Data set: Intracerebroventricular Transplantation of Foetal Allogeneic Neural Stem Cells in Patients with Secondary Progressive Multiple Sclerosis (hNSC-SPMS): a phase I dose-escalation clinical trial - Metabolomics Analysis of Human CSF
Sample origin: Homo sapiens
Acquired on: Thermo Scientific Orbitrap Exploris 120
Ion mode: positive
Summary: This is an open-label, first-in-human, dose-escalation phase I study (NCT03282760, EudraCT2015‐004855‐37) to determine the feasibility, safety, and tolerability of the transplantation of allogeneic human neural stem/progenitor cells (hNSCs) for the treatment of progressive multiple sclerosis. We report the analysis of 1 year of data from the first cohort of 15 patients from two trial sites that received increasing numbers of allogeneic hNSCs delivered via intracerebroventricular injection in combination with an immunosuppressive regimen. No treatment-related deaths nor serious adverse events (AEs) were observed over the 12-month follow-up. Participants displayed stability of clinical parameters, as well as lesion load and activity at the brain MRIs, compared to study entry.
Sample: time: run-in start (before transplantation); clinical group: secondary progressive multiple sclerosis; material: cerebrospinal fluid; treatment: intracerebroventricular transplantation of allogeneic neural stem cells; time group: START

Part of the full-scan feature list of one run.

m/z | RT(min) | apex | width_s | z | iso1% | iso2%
772.076 | 2.07 | 8.9e4 | 15 | - | - | -
228.269 | 2.07 | 7.9e4 | 2 | - | - | -
143.107 | 2.07 | 5.9e4 | 2 | - | - | -
91.505 | 2.07 | 5.9e4 | 4 | - | - | -
794.606 | 2.07 | 8.7e5 | 12 | - | - | -
206.513 | 2.07 | 7.7e5 | 1 | 2 | 21 | -
302.305 | 2.07 | 5.2e5 | 1 | - | - | -
742.575 | 2.07 | 4.3e5 | 12 | - | - | -
99.014 | 2.07 | 2.9e5 | 3 | - | - | -
796.622 | 2.07 | 2.9e5 | 13 | - | - | -
339.054 | 2.07 | 2.5e5 | 1 | - | - | -
227.026 | 2.07 | 1.8e5 | 1 | - | - | -
318.300 | 2.07 | 1.5e5 | 1 | - | - | -
406.338 | 2.07 | 1.3e5 | 10 | - | - | -
564.781 | 2.07 | 9.7e4 | 2 | 2 | 113 | -
370.992 | 2.07 | 9.6e4 | 1 | - | - | -
322.078 | 2.07 | 9.1e4 | 2 | - | - | -
147.984 | 2.08 | 5.8e5 | 16 | - | - | -
258.279 | 2.08 | 3.4e5 | 1 | - | - | -
744.592 | 2.08 | 3.2e5 | 14 | - | - | -
291.088 | 2.08 | 2.7e5 | 1 | - | - | -
361.036 | 2.08 | 1.9e5 | 1 | - | - | -
357.803 | 2.08 | 1.5e5 | 8 | - | - | -
812.552 | 2.08 | 1.3e5 | 1 | - | - | -
820.530 | 2.08 | 8.0e4 | 6 | - | - | -
772.621 | 2.08 | 7.9e4 | 8 | - | - | -
285.131 | 2.08 | 6.7e4 | 1 | - | - | -
200.074 | 2.08 | 6.8e5 | 1 | 1 | 20 | -
373.220 | 2.08 | 2.8e5 | 1 | - | - | -
771.070 | 2.08 | 2.6e5 | 6 | - | - | -
782.061 | 2.08 | 2.5e5 | 6 | - | - | -
808.077 | 2.08 | 1.7e5 | 6 | - | - | -
294.243 | 2.08 | 1.7e5 | 2 | - | - | -
706.594 | 2.08 | 9.1e4 | 10 | - | - | -
293.172 | 2.08 | 7.6e4 | 3 | - | - | -
795.069 | 2.09 | 3.0e5 | 6 | - | - | -
776.233 | 2.09 | 2.4e5 | 11 | 1 | 69 | -
161.081 | 2.09 | 2.2e5 | 2 | - | - | -
301.199 | 2.09 | 1.6e5 | 1 | - | - | -
820.622 | 2.09 | 9.2e4 | 10 | - | - | -
338.342 | 2.09 | 5.4e4 | 2 | - | - | -
688.162 | 2.09 | 2.6e5 | 6 | - | - | -
746.607 | 2.09 | 2.0e5 | 12 | - | - | -
690.160 | 2.09 | 1.1e5 | 6 | - | - | -
214.253 | 2.09 | 1.0e5 | 2 | - | - | -
822.638 | 2.09 | 9.8e4 | 14 | 1 | 55 | -
790.623 | 2.09 | 7.6e4 | 9 | - | - | -
136.022 | 2.10 | 7.5e5 | 1 | - | - | -
770.607 | 2.10 | 2.3e5 | 12 | - | - | -
793.560 | 2.10 | 2.0e5 | 7 | - | - | -
111.522 | 2.10 | 8.5e4 | 4 | - | - | -
767.544 | 2.10 | 7.9e4 | 2 | - | - | -
353.801 | 2.10 | 6.3e4 | 2 | - | - | -
366.808 | 2.10 | 5.2e4 | 3 | - | - | -
239.128 | 2.10 | 6.8e5 | 1 | - | - | -
308.222 | 2.10 | 1.7e5 | 2 | - | - | -
821.588 | 2.10 | 8.5e4 | 5 | - | - | -
348.215 | 2.10 | 8.5e4 | 2 | - | - | -
155.143 | 2.10 | 8.3e4 | 2 | - | - | -
694.118 | 2.10 | 6.5e4 | 5 | - | - | -
427.390 | 2.10 | 5.2e4 | 3 | - | - | -
90.008 | 2.11 | 1.3e5 | 2 | - | - | -
272.222 | 2.11 | 1.1e5 | 1 | - | - | -
182.588 | 2.11 | 7.2e4 | 1 | - | - | -
193.159 | 2.11 | 5.1e5 | 1 | 1 | 13 | -
211.169 | 2.11 | 5.1e5 | 1 | 1 | 15 | -
781.054 | 2.11 | 2.6e5 | 8 | - | - | -
819.574 | 2.11 | 8.4e4 | 4 | - | - | -
109.101 | 2.11 | 6.5e4 | 3 | - | - | -
175.148 | 2.11 | 3.7e5 | 2 | - | - | -
113.071 | 2.11 | 3.4e5 | 2 | - | - | -
83.060 | 2.11 | 3.0e5 | 1 | - | - | -
257.172 | 2.11 | 1.4e5 | 1 | - | - | -
229.180 | 2.11 | 1.3e5 | 2 | - | - | -
159.969 | 2.12 | 7.1e5 | 1 | - | - | -
191.164 | 2.12 | 4.7e5 | 1 | - | - | -
285.167 | 2.12 | 2.0e5 | 2 | - | - | -
139.112 | 2.12 | 1.6e5 | 1 | - | - | -
157.122 | 2.12 | 1.2e5 | 2 | - | - | -
200.000 | 2.12 | 6.6e4 | 1 | - | - | -
185.154 | 2.12 | 6.0e4 | 3 | - | - | -
768.591 | 2.12 | 8.6e5 | 13 | 1 | 52 | -
834.601 | 2.12 | 8.1e5 | 2 | 1 | 44 | -
207.032 | 2.12 | 7.4e5 | 1 | - | - | -
790.573 | 2.12 | 6.0e5 | 1 | 1 | 41 | -
874.555 | 2.12 | 5.6e5 | 1 | 1 | 43 | -
816.589 | 2.12 | 5.6e5 | 1 | 1 | 50 | -
158.964 | 2.12 | 5.5e5 | 1 | - | - | -
225.043 | 2.12 | 5.2e5 | 1 | - | - | -
766.575 | 2.12 | 5.1e5 | 10 | 1 | 41 | -
262.178 | 2.12 | 4.7e5 | 1 | - | - | -
876.571 | 2.12 | 4.7e5 | 1 | 1 | 43 | -
813.621 | 2.12 | 4.0e5 | 13 | 1 | 28 | -
813.685 | 2.12 | 3.7e5 | 14 | - | - | -
180.990 | 2.12 | 3.6e5 | 1 | - | - | -
135.003 | 2.12 | 3.4e5 | 1 | - | - | -
140.068 | 2.12 | 3.1e5 | 2 | - | - | -
764.557 | 2.12 | 2.9e5 | 1 | - | - | -
792.591 | 2.12 | 2.6e5 | 11 | - | - | -
753.589 | 2.12 | 2.5e5 | 1 | 1 | 52 | -
916.527 | 2.12 | 2.4e5 | 2 | - | - | -
818.605 | 2.12 | 2.4e5 | 1 | 1 | 49 | -
900.571 | 2.12 | 2.2e5 | 1 | 1 | 62 | -
249.058 | 2.12 | 2.2e5 | 1 | - | - | -
830.568 | 2.12 | 2.2e5 | 1 | 1 | 52 | -
788.559 | 2.12 | 2.1e5 | 1 | - | - | -
304.894 | 2.12 | 2.0e5 | 1 | - | - | -
705.591 | 2.12 | 2.0e5 | 10 | - | - | -
464.131 | 2.12 | 1.9e5 | 1 | - | - | -
297.082 | 2.12 | 1.8e5 | 1 | - | - | -
138.995 | 2.12 | 1.8e5 | 2 | - | - | -
465.127 | 2.12 | 1.7e5 | 1 | - | - | -
807.635 | 2.12 | 1.7e5 | 1 | - | - | -
856.583 | 2.12 | 1.7e5 | 1 | 1 | 50 | -
804.552 | 2.12 | 1.6e5 | 1 | - | - | -
186.981 | 2.12 | 1.6e5 | 1 | - | - | -
833.652 | 2.12 | 1.6e5 | 2 | 1 | 71 | -
242.211 | 2.12 | 1.6e5 | 1 | - | - | -
183.986 | 2.12 | 1.5e5 | 1 | - | - | -
835.667 | 2.12 | 1.5e5 | 2 | 1 | 70 | -
858.598 | 2.12 | 1.5e5 | 1 | - | - | -
139.963 | 2.12 | 1.5e5 | 1 | - | - | -
265.090 | 2.12 | 1.4e5 | 1 | - | - | -
756.553 | 2.12 | 1.4e5 | 3 | 1 | 57 | -
181.988 | 2.12 | 1.4e5 | 1 | - | - | -
814.573 | 2.12 | 1.3e5 | 2 | - | - | -
768.552 | 2.12 | 1.2e5 | 1 | - | - | -
718.575 | 2.12 | 9.5e4 | 9 | - | - | -
727.574 | 2.12 | 8.7e4 | 1 | - | - | -
796.526 | 2.12 | 8.6e4 | 2 | - | - | -
818.568 | 2.12 | 7.2e4 | 4 | - | - | -
208.040 | 2.12 | 6.9e4 | 1 | - | - | -
429.089 | 2.12 | 6.4e4 | 2 | - | - | -
263.056 | 2.13 | 5.4e5 | 1 | - | - | -
795.610 | 2.13 | 4.9e5 | 13 | - | - | -
772.586 | 2.13 | 2.5e5 | 11 | 1 | 54 | -
746.571 | 2.13 | 1.7e5 | 11 | 1 | 56 | -
800.551 | 2.13 | 1.3e5 | 2 | 2 | 58 | -
313.199 | 2.13 | 1.1e5 | 1 | - | - | -
296.258 | 2.13 | 6.9e4 | 4 | - | - | -
775.605 | 2.13 | 6.0e4 | 11 | - | - | -
343.332 | 2.13 | 5.8e4 | 1 | - | - | -
109.065 | 2.13 | 2.0e5 | 1 | - | - | -
214.090 | 2.13 | 1.3e5 | 1 | - | - | -
735.574 | 2.13 | 1.1e5 | 12 | - | - | -
741.196 | 2.13 | 6.7e4 | 13 | - | - | -
90.055 | 2.13 | 5.7e4 | 7 | - | - | -
69.045 | 2.13 | 5.5e4 | 4 | - | - | -
550.629 | 2.13 | 5.2e4 | 4 | - | - | -
313.237 | 2.14 | 7.2e5 | 1 | - | - | -
259.094 | 2.14 | 4.1e5 | 1 | - | - | -
206.131 | 2.14 | 3.9e5 | 1 | - | - | -
796.585 | 2.14 | 3.4e5 | 12 | - | - | -
151.112 | 2.14 | 3.3e5 | 1 | - | - | -
241.074 | 2.14 | 2.9e5 | 1 | - | - | -
797.625 | 2.14 | 1.5e5 | 11 | - | - | -
174.128 | 2.14 | 1.5e5 | 16 | - | - | -
199.180 | 2.14 | 1.3e5 | 1 | - | - | -
312.253 | 2.14 | 7.3e4 | 6 | - | - | -
393.330 | 2.14 | 7.0e4 | 5 | - | - | -
822.092 | 2.14 | 6.6e4 | 5 | 2 | 76 | -
100.112 | 2.14 | 6.6e4 | 21 | - | - | -
212.164 | 2.14 | 5.5e4 | 2 | - | - | -
113.964 | 2.14 | 5.9e5 | 8 | - | - | -
182.154 | 2.14 | 2.3e5 | 1 | - | - | -
170.154 | 2.14 | 2.2e5 | 2 | - | - | -
776.233 | 2.14 | 2.1e5 | 8 | - | - | -
334.235 | 2.14 | 2.0e5 | 2 | - | - | -
209.154 | 2.14 | 1.8e5 | 2 | - | - | -
261.194 | 2.14 | 1.6e5 | 1 | - | - | -
407.346 | 2.14 | 8.3e4 | 8 | 2 | 77 | -
406.840 | 2.14 | 5.4e4 | 6 | - | - | -
110.522 | 2.15 | 5.6e5 | 8 | - | - | -
299.104 | 2.15 | 5.0e5 | 1 | - | - | -
304.300 | 2.15 | 2.7e5 | 2 | - | - | -
215.164 | 2.15 | 1.5e5 | 1 | - | - | -
88.509 | 2.15 | 1.4e5 | 3 | - | - | -
90.008 | 2.15 | 1.3e5 | 2 | - | - | -
197.154 | 2.15 | 1.2e5 | 1 | - | - | -
258.279 | 2.15 | 9.4e4 | 1 | - | - | -
336.251 | 2.15 | 5.6e4 | 3 | - | - | -
118.528 | 2.15 | 2.2e5 | 4 | - | - | -
357.301 | 2.15 | 1.9e5 | 5 | - | - | -
807.069 | 2.15 | 1.8e5 | 8 | - | - | -
184.170 | 2.15 | 1.2e5 | 1 | - | - | -
496.340 | 2.15 | 1.0e5 | 2 | - | - | -
165.091 | 2.15 | 5.2e4 | 2 | - | - | -
103.956 | 2.16 | 5.4e5 | 4 | - | - | -
489.071 | 2.16 | 4.2e5 | 2 | 1 | 36 | 23
431.068 | 2.16 | 3.0e5 | 2 | 1 | 28 | 20
130.533 | 2.16 | 2.8e5 | 8 | - | - | -
409.256 | 2.16 | 1.5e5 | 2 | - | - | -
181.122 | 2.16 | 1.3e5 | 1 | - | - | -
406.338 | 2.16 | 1.1e5 | 6 | - | - | -
125.096 | 2.16 | 1.1e5 | 1 | - | - | -
449.079 | 2.16 | 1.0e5 | 2 | - | - | -
263.162 | 2.16 | 8.1e4 | 3 | - | - | -
68.993 | 2.16 | 7.7e4 | 4 | - | - | -
350.230 | 2.16 | 7.0e4 | 5 | - | - | -
211.130 | 2.16 | 4.4e5 | 1 | - | - | -
